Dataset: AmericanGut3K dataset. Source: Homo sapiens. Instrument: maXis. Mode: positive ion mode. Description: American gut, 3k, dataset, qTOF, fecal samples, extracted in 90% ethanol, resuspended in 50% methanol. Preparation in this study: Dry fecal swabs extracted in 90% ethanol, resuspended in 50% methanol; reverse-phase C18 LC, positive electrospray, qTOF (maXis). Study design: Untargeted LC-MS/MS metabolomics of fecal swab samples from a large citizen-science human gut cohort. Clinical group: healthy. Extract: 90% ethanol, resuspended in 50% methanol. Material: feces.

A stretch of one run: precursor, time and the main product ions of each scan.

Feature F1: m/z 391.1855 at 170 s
strong (>30%): 391.185
medium (5-30%): 273.122 291.132
weak (<5%): 173.067 227.118 245.123 274.128 275.924 374.182 389.194

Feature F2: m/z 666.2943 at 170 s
strong (>30%): 569.313
medium (5-30%): 186.133 233.067 251.075 551.301 570.311 571.322 585.287
weak (<5%): 336.198 463.943

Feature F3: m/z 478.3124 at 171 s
strong (>30%): 89.060 133.086 459.279 476.306
medium (5-30%): 177.111 221.137 460.283 461.283
weak (<5%): 134.089 478.312

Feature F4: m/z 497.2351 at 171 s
strong (>30%): 497.236
medium (5-30%): 495.241
weak (<5%): 89.060 143.107 249.113 265.103 306.110 366.238 431.815 444.086

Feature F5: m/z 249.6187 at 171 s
strong (>30%): 163.028 205.092 207.053 227.103 233.069
medium (5-30%): 139.052 161.064 181.040 183.076 189.042

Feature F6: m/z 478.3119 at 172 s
strong (>30%): 89.060 133.086 459.280 476.306
medium (5-30%): 177.112 221.137 460.283 461.285
weak (<5%): 265.163 415.255

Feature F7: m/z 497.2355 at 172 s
strong (>30%): 495.238 497.236
weak (<5%): 234.083 265.116 282.052 306.063 437.234 451.467

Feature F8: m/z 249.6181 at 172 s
strong (>30%): 161.065 163.027 205.089 207.052 227.105
medium (5-30%): 139.049 174.071 183.078 225.062 233.070

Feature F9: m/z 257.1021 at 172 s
strong (>30%): 147.036 249.037 257.106
medium (5-30%): 160.043 177.112 182.060 226.080 231.029 234.102 241.198

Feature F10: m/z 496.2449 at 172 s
strong (>30%): 437.235 496.244
medium (5-30%): 438.237

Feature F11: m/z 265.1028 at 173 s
strong (>30%): 265.105
medium (5-30%): 117.071 145.089 154.031 158.117 176.042 203.037 237.065 237.117 248.123

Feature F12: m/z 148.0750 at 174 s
strong (>30%): 148.075
medium (5-30%): 78.997 95.086 114.972 120.021 120.082 130.068 132.000

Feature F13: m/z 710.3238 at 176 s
strong (>30%): 613.342
medium (5-30%): 614.342 615.334 627.324
weak (<5%): 183.085 207.050 251.039 251.074 271.322 631.310

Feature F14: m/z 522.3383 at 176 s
strong (>30%): 89.060 133.086 503.306 520.333
medium (5-30%): 177.111 221.137 504.309
weak (<5%): 265.164 505.312 522.337

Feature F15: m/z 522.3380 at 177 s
strong (>30%): 89.060 133.085 503.306 520.333
medium (5-30%): 177.111 221.138 504.309
weak (<5%): 265.164 505.311 522.337

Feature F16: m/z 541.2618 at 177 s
strong (>30%): 539.265 541.262
weak (<5%): 133.083 295.090 399.048 402.959 437.201 437.238 521.212

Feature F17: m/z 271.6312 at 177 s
strong (>30%): 161.066 207.054 227.105 249.116 251.079
medium (5-30%): 145.016 163.027 183.076 189.042 233.068

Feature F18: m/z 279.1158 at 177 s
strong (>30%): 147.039 160.044 279.115
medium (5-30%): 178.994 182.061 205.013 234.101 235.102 257.105 276.058

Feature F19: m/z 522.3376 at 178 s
strong (>30%): 89.060 133.086 503.307 520.333
medium (5-30%): 177.111 221.137 504.309
weak (<5%): 265.164 505.311 522.336

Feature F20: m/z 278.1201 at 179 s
strong (>30%): 278.121
medium (5-30%): 147.037 159.024 161.063 168.050 190.068 205.090 225.084 249.115 251.063

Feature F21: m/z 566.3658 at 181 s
strong (>30%): 89.060 133.086 547.333 564.359
medium (5-30%): 177.112 548.334 566.364
weak (<5%): 87.045 221.138 549.338

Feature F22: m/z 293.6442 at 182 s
strong (>30%): 207.053 233.070 249.117 251.079 271.129 277.097
medium (5-30%): 161.067 183.076 189.044 240.110

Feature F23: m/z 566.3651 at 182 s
strong (>30%): 89.060 133.086 547.333 564.359
medium (5-30%): 177.111 548.335 566.365
weak (<5%): 221.138 265.164 549.337

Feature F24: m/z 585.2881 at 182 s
strong (>30%): 583.294 585.288
medium (5-30%): 525.286
weak (<5%): 526.293

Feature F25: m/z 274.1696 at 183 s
strong (>30%): 89.062 133.085 177.110 274.172
medium (5-30%): 80.055 102.066 124.080 134.089 155.099 221.136

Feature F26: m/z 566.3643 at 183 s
strong (>30%): 89.061 133.086 547.334 564.359
medium (5-30%): 177.111 548.336
weak (<5%): 175.096 221.137 549.336 566.367

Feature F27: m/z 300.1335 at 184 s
strong (>30%): 300.136
medium (5-30%): 160.046 168.054 196.085 198.154 203.839 205.090 227.102 233.073 256.179

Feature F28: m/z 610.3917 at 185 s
strong (>30%): 133.085 591.359 608.386
medium (5-30%): 89.060 177.110 592.362 610.390
weak (<5%): 87.045 221.138 593.366

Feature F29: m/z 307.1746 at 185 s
strong (>30%): 89.061 133.085 144.074 166.090
medium (5-30%): 177.111 178.111 188.104 210.120 221.139 265.164

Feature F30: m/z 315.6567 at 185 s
strong (>30%): 293.142 315.658
medium (5-30%): 89.060 163.029 207.054 218.098 233.069 251.080 271.130 277.095

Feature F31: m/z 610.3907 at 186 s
strong (>30%): 89.060 133.086 591.358 608.385
medium (5-30%): 177.112 592.363 610.389
weak (<5%): 87.044 221.136 593.364

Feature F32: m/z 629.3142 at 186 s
strong (>30%): 627.319 629.313
weak (<5%): 182.060 209.113 315.158 342.102 569.303 626.239 627.672

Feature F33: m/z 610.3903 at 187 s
strong (>30%): 591.360 608.385
medium (5-30%): 89.060 133.086 177.112 592.362 610.392
weak (<5%): 87.045 221.137 593.366

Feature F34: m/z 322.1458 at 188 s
strong (>30%): 322.144
medium (5-30%): 130.049 134.942 181.060 195.090 196.083 228.105 251.074 271.128 303.107

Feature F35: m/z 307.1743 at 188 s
strong (>30%): 89.060 126.088 136.074 164.071 166.085
medium (5-30%): 133.086 153.167 188.104 291.173 307.172

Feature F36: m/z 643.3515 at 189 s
strong (>30%): 641.299 643.355
medium (5-30%): 583.293
weak (<5%): 486.693 584.295 586.208 602.022 609.302 640.358 641.009

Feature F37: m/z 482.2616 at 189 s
strong (>30%): 479.247 480.247
medium (5-30%): 89.061 133.084 135.018 187.085 319.169 321.228 375.669 482.260

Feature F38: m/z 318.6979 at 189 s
strong (>30%): 89.060 133.086 177.112
medium (5-30%): 80.056 87.045 102.068 124.081 146.094 155.099 221.137

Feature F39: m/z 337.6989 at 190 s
strong (>30%): 89.061 133.088 144.076 166.090 188.102 207.053 240.111 251.077 315.157 329.189

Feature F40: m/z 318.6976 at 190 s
strong (>30%): 89.061 124.081 133.086 155.098 177.111
medium (5-30%): 80.057 102.068 146.092 199.126 221.139

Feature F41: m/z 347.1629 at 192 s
strong (>30%): 347.164
medium (5-30%): 125.036 160.051 173.085 196.101 199.177 222.015 239.154 245.091 277.099

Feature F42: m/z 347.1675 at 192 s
strong (>30%): 89.061 133.085 177.109 221.136 347.167
medium (5-30%): 102.065 124.080 151.099 155.098 340.206

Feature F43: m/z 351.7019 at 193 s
strong (>30%): 89.061 133.085 144.077 166.089 177.111 188.104
medium (5-30%): 131.070 210.114 221.138 232.131

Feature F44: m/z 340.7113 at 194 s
strong (>30%): 89.060 133.085 177.111
medium (5-30%): 80.056 87.046 102.068 124.081 146.094 155.099 221.140

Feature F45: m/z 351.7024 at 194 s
strong (>30%): 89.059 133.085 144.077 166.090 188.100
medium (5-30%): 177.111 210.116 221.140 254.145 341.773

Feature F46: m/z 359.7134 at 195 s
strong (>30%): 89.060 133.085 144.078 166.090 188.101 210.118 351.203
medium (5-30%): 177.110 307.173 351.706

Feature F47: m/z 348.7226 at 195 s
strong (>30%): 89.061 133.085 144.078 147.044 155.098 177.111 221.136
medium (5-30%): 103.042 124.082 166.091

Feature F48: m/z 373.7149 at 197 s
strong (>30%): 89.060 133.085 144.076 166.090 188.102
medium (5-30%): 177.111 210.117 221.140 283.171
weak (<5%): 134.090

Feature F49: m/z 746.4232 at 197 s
strong (>30%): 746.425
weak (<5%): 742.463

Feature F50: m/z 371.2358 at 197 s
strong (>30%): 89.061 133.086 177.112
medium (5-30%): 124.081 144.077 155.098 166.090 188.101 199.125 221.139

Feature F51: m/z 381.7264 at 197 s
strong (>30%): 89.061 133.085 144.077 166.090 177.111 188.103 210.115 232.130 373.213
medium (5-30%): 362.221

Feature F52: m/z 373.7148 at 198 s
strong (>30%): 89.061 133.085 144.077 166.090 177.110
medium (5-30%): 107.070 134.089 188.105 217.102 309.191

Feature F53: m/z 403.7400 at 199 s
strong (>30%): 89.059 133.085 144.076 166.089 177.110 188.104 395.227
medium (5-30%): 232.132 254.140 384.235

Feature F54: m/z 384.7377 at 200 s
strong (>30%): 89.060 133.085 177.111
medium (5-30%): 80.055 102.068 124.080 146.094 155.099 199.125 221.137

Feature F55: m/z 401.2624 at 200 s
strong (>30%): 89.061 133.086 166.090 177.111 188.105 221.138 384.232 395.224
medium (5-30%): 384.741 399.207

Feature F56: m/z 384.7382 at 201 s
strong (>30%): 89.061 133.086 177.112
medium (5-30%): 80.056 102.068 124.080 131.073 155.098 199.127 221.140

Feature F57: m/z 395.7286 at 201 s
strong (>30%): 89.060 133.087 144.076 166.092 177.111 188.106
medium (5-30%): 175.098 210.114 221.142 232.119

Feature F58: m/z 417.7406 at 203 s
strong (>30%): 89.060 133.086 166.090 177.112 188.103
medium (5-30%): 134.088 144.075 210.117 221.137 254.142

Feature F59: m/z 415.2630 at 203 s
strong (>30%): 89.061 133.086 177.111
medium (5-30%): 102.067 144.078 155.099 166.090 188.102 221.137 406.251

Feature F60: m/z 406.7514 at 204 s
strong (>30%): 89.060 133.085 155.099 177.111
medium (5-30%): 80.056 87.046 102.069 124.081 146.094 221.139

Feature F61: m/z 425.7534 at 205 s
strong (>30%): 89.061 133.086 210.115
medium (5-30%): 144.079 177.113 188.103 217.106 221.140 417.235 417.740

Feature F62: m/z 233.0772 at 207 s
strong (>30%): 233.076
medium (5-30%): 76.032 120.061 131.047 150.976 186.181 188.082 209.031 228.012

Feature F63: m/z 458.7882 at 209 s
strong (>30%): 89.061 133.086 177.112 221.138
medium (5-30%): 144.077 166.089 188.101 199.126 210.116 457.236

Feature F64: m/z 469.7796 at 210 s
strong (>30%): 87.044 89.061 133.085 177.113 188.102 461.259
medium (5-30%): 144.073 166.088 210.112 254.145

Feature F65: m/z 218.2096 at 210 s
strong (>30%): 218.210
medium (5-30%): 106.088 108.043 125.124 141.088 151.004 216.231
weak (<5%): 152.962 175.035 194.942

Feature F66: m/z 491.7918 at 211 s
strong (>30%): 89.060 133.085 144.077 177.113 188.102 221.137 232.129 483.277
medium (5-30%): 166.088 210.117

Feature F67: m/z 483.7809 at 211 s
strong (>30%): 89.061 133.085 166.090 177.112 188.102
medium (5-30%): 87.046 144.076 155.101 210.117 221.136

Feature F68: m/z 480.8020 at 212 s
strong (>30%): 89.060 133.086 177.111
medium (5-30%): 144.077 166.089 188.103 199.124 210.118 221.137 479.244

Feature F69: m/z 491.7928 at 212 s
strong (>30%): 89.060 133.086 177.112 210.115 221.139 483.283 483.780
medium (5-30%): 166.088 188.103 232.126

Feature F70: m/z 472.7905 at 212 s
strong (>30%): 89.061 133.086 177.112
medium (5-30%): 102.067 124.081 155.099 178.114 199.125 221.139 265.164

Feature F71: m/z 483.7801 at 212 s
strong (>30%): 89.061 133.086 144.077 166.089 177.112 221.137
medium (5-30%): 134.088 188.103 210.116 243.148

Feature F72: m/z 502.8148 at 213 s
strong (>30%): 89.061 133.085 177.112 221.137
medium (5-30%): 144.079 166.090 188.103 199.124 210.115 501.261

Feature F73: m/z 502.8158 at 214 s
strong (>30%): 89.061 133.085 177.112 221.137
medium (5-30%): 144.076 166.090 188.104 199.124 210.113 501.262

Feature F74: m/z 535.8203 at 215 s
strong (>30%): 89.061 133.085 177.111 188.103 210.117 254.141 524.828 527.303 527.808 535.814

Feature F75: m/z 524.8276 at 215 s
strong (>30%): 89.060 133.085 166.090 177.112 221.139 523.275
medium (5-30%): 144.077 188.101 199.124 243.153

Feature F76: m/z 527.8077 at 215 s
strong (>30%): 89.061 133.086 177.111
medium (5-30%): 90.064 144.076 166.089 188.102 210.114 221.140 232.126

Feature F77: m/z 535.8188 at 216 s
strong (>30%): 89.060 133.085 177.111 254.142 527.305 527.814 535.814
medium (5-30%): 188.102 221.138 524.830

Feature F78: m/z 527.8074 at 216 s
strong (>30%): 89.060 133.086 177.111 188.102
medium (5-30%): 87.046 144.077 166.087 221.137 232.129 254.141

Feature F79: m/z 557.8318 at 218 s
strong (>30%): 89.061 133.085 177.110 549.320 549.821 557.833
medium (5-30%): 166.090 188.102 546.842 547.340

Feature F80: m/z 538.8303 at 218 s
strong (>30%): 89.061 133.085 177.112 221.139
medium (5-30%): 87.044 102.069 124.080 155.099 199.125 243.148

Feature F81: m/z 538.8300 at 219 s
strong (>30%): 89.061 133.085 177.112 221.139
medium (5-30%): 87.046 124.080 146.094 155.104 168.104 199.124

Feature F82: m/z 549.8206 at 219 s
strong (>30%): 89.061 133.086 177.112
medium (5-30%): 87.047 155.099 166.087 188.106 210.120 221.135 254.139

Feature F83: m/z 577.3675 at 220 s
strong (>30%): 89.061 133.085 144.079 177.111 232.131 568.856 571.333 571.836
medium (5-30%): 254.140 577.366

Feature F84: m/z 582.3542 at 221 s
strong (>30%): 89.061 133.086 177.110 221.138
medium (5-30%): 155.099 199.124 243.151 265.164 571.331 579.850

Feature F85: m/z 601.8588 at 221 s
strong (>30%): 89.060 133.086 177.112 593.349 593.849 599.886 601.856
medium (5-30%): 254.141 590.869 599.379

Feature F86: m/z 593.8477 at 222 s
strong (>30%): 89.060 133.085 177.111 221.138
medium (5-30%): 87.046 144.075 166.087 199.125 210.119 254.138

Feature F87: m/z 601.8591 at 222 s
strong (>30%): 89.061 133.086 590.867 593.345 601.856
medium (5-30%): 144.075 177.112 221.136 254.145 593.843

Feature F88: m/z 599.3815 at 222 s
strong (>30%): 89.060 133.085 177.112 590.870 591.368 593.346 599.381
medium (5-30%): 166.088 254.141 593.846

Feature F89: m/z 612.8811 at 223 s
strong (>30%): 89.061 133.086 177.110 221.139 344.174 468.251 593.336 611.335
medium (5-30%): 469.253 594.338

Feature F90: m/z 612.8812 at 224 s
strong (>30%): 89.060 133.086 177.112 343.165 344.171 468.249 469.254 593.333 611.337
medium (5-30%): 594.333

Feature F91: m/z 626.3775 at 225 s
strong (>30%): 89.061 133.085 623.032
medium (5-30%): 177.112 221.138 243.151 615.356 623.874 624.032 624.369

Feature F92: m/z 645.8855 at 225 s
strong (>30%): 89.060 133.087 643.412 645.884
medium (5-30%): 177.112 634.898 635.398 637.371 643.910 644.016

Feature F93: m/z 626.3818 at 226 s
strong (>30%): 133.086 623.032
medium (5-30%): 89.060 177.112 199.127 221.137 265.162 622.032 623.869 624.032

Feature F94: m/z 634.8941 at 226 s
strong (>30%): 89.061 133.086 177.112 633.338 634.899
medium (5-30%): 144.078 166.088 221.137 276.161 626.378

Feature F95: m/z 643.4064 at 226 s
strong (>30%): 89.061 133.085 177.111 634.896 635.401 637.369 637.875 643.404
medium (5-30%): 243.144 295.688

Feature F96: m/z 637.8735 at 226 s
strong (>30%): 89.061 133.086 177.114 221.135
medium (5-30%): 131.069 144.077 188.103 210.114 232.128 254.144

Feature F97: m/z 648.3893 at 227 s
strong (>30%): 89.061 133.085 155.098 177.111 221.137 637.369 645.885 646.389 646.887
medium (5-30%): 243.151

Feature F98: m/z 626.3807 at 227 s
strong (>30%): 623.031
medium (5-30%): 89.061 133.084 177.108 301.151 541.001 624.033
weak (<5%): 243.942 245.935 622.028

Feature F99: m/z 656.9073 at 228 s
strong (>30%): 89.061 133.085 177.111 221.140 232.130 655.355
medium (5-30%): 87.045 144.074 243.152 254.146

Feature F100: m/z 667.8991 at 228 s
strong (>30%): 89.060 133.085 177.113 667.905
medium (5-30%): 656.907 657.417 659.386 659.878 665.427 665.918

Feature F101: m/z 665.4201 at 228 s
strong (>30%): 89.060 133.086 177.109 656.908 657.406 657.906 659.382 665.415
medium (5-30%): 221.138 663.886

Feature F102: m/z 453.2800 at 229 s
strong (>30%): 89.061 133.086 155.099 177.113
medium (5-30%): 102.067 144.075 164.099 166.090 210.113 232.131

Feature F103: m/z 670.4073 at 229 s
strong (>30%): 89.061 102.068 133.085 177.111 199.125 221.139 243.148 667.898 668.394 670.402

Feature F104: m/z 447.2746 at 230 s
strong (>30%): 89.061 124.082 133.086 177.112 445.201
medium (5-30%): 80.056 107.072 155.098 199.125 430.332

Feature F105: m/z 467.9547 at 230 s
strong (>30%): 89.061 102.068 124.082 133.086 177.111
medium (5-30%): 155.097 166.089 199.126 215.128 219.121

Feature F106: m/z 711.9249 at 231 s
strong (>30%): 709.448 711.925
medium (5-30%): 89.060 133.084 166.091 177.113 700.927 701.423 703.916 709.934

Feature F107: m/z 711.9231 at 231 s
strong (>30%): 89.061 133.086 177.111 711.921
medium (5-30%): 221.139 265.167 700.939 701.940 703.409 709.438

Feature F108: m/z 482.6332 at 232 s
strong (>30%): 80.055 89.061 133.086 177.111
medium (5-30%): 102.068 124.081 166.088 188.102 199.124 221.138

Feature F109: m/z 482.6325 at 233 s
strong (>30%): 89.062 124.082 133.085 155.098 177.112 215.126
medium (5-30%): 80.057 102.069 146.091 199.123

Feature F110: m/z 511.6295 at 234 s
strong (>30%): 89.061 133.085 177.111 188.106 215.127 221.137
medium (5-30%): 134.089 146.094 166.091 199.126

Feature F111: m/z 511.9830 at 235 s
strong (>30%): 89.060 133.085 166.090 177.112 215.127
medium (5-30%): 144.077 146.093 199.125 210.115 221.139

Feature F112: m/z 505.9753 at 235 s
strong (>30%): 89.061 133.085 177.112
medium (5-30%): 80.055 102.068 124.079 146.094 155.099 210.118 221.138

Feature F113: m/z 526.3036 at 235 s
strong (>30%): 89.061 133.084 144.078 166.091 177.114 188.102 199.127 210.117 221.142
medium (5-30%): 524.193

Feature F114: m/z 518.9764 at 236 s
strong (>30%): 89.061 133.085 146.092 155.099 177.113
medium (5-30%): 102.068 124.079 144.076 199.123 221.135

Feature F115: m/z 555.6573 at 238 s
strong (>30%): 89.061 133.085 144.076 177.109 215.127 221.137
medium (5-30%): 107.071 216.133 265.161 523.302

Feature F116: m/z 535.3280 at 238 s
strong (>30%): 89.061 133.086 177.112
medium (5-30%): 155.097 178.114 188.099 199.125 221.137 243.151 533.254

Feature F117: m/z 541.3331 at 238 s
strong (>30%): 89.061 124.080 177.112 215.124 232.130
medium (5-30%): 133.087 155.099 166.091 188.104 199.128

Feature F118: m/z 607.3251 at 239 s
strong (>30%): 607.329
medium (5-30%): 124.076 133.084 177.109 180.101 215.130 301.158 317.148 605.294
weak (<5%): 303.170
